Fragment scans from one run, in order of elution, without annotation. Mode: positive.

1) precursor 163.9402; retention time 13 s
55.935 3
82.014 23
100.024 100
101.025 3
115.954 6
118.035 32
123.041 5
128.071 3
139.982 3
146.030 3

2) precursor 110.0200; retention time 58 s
67.055 3
69.934 15
70.942 3
72.937 12
77.999 22
87.004 100
88.004 11
90.948 5
96.009 4
105.004 3

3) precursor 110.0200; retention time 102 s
67.054 4
69.934 12
70.942 3
72.937 6
77.999 16
87.004 100
88.004 3
90.948 3
96.010 5
108.128 3

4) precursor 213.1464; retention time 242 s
55.935 6
69.951 7
88.076 10
105.083 7
131.930 17
149.941 15
213.145 100

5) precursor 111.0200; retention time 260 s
55.935 10
69.934 25
70.942 23
70.958 73
87.004 34
88.004 100
88.952 9
88.968 20
89.002 17
97.010 35

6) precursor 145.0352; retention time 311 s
62.929 10
78.997 2
84.960 5
97.008 7
103.956 5
104.009 4
120.965 5
121.966 50
122.019 100
122.964 3

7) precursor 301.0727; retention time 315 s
237.909 30
245.047 100
255.881 26
281.856 9

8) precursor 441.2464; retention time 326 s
135.118 3
214.160 2
267.089 3
276.841 2
280.830 3
281.136 100
282.140 11
295.151 14
306.743 2
360.428 2

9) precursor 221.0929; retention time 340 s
72.938 5
90.948 4
107.086 4
109.102 4
113.964 15
115.943 4
138.959 47
156.969 100
174.980 6
175.028 6

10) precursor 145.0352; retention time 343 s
62.929 13
78.997 3
84.960 4
97.008 7
103.956 8
104.008 4
120.965 10
121.966 65
122.019 100
122.964 4

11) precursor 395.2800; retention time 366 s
53.806 2
57.719 3
63.483 2
67.764 3
69.219 3
127.198 3
190.941 3
325.567 3
395.278 100

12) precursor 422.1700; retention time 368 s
67.055 4
72.937 8
90.948 4
245.048 6
259.061 5
348.139 25
349.146 100
350.150 5
367.157 64
368.157 4

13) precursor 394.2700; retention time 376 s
151.935 3
236.070 4
375.810 4
394.264 100

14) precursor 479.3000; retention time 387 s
62.061 5
79.055 4
104.107 11
155.011 5
335.220 19
339.288 38
350.715 5
391.246 6
479.298 100

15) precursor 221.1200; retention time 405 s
72.937 4
93.070 6
113.964 15
115.943 6
119.086 4
138.959 49
156.970 100
174.980 6
175.028 4
199.064 6

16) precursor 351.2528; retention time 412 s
67.055 8
71.086 8
81.070 10
93.070 11
95.086 8
99.081 14
121.101 8
277.218 13
314.317 8
351.250 100

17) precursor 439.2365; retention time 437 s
56.965 2
71.049 1
145.086 2
319.194 100
320.197 12
337.204 71
338.208 8
360.220 1
393.231 9
421.295 1

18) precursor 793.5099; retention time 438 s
96.019 3
295.153 3
319.194 100
320.199 4
337.164 4
337.204 72
338.208 4
393.230 29
439.240 5
625.187 3

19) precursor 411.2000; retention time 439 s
131.000 37
157.016 57
181.052 46
189.006 45
215.021 57
229.036 45
243.016 53
257.032 43
336.170 55
411.204 100

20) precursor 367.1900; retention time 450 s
116.972 45
116.984 25
158.995 33
173.011 56
174.990 62
177.006 41
189.006 59
285.134 25
303.146 100
321.156 56

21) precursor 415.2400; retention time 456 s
78.074 5
80.043 5
89.987 5
199.116 5
207.755 5
295.194 22
313.204 100
331.214 39
394.070 6

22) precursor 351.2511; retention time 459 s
131.000 7
170.995 8
174.990 14
185.010 15
189.005 26
199.027 12
203.021 15
235.130 100
311.152 12
351.249 20

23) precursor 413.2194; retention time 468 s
131.000 38
157.016 31
166.986 35
181.052 36
189.006 31
195.068 29
231.016 50
245.032 100
259.047 84
413.221 78

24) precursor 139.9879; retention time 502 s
56.965 1
57.935 18
72.937 2
74.097 10
98.961 9
116.972 100
117.975 1
139.988 4

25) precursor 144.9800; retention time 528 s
62.929 21
80.939 1
103.956 12
120.965 2
121.966 100
144.982 4

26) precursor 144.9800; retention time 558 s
62.929 20
103.956 12
120.965 2
121.966 100
122.970 1
131.962 1
144.982 5

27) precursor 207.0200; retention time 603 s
115.964 100
133.974 23
165.991 4
184.002 12

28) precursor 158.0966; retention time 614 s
90.977 17
102.092 5
158.097 100

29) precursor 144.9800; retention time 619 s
62.929 17
103.956 13
121.966 100
122.970 2
144.982 5

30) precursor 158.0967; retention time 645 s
55.905 4
61.954 4
90.977 33
102.091 5
117.960 8
158.097 100

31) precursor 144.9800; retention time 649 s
62.929 20
103.956 11
121.966 100
122.970 1
144.982 5

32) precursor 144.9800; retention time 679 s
62.929 18
80.940 1
103.956 13
121.966 100
144.982 5

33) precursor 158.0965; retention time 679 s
90.977 34
103.909 4
117.960 6
158.096 100

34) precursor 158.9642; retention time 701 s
90.977 100
117.960 9

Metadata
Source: Mus musculus
Mass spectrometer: Q Exactive
This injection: sex: female; extract: methanol-water (1:1); method: C18 reverse phase, positive ESI, Q Exactive
Title: ABX 3D Mouse Plates 17-21
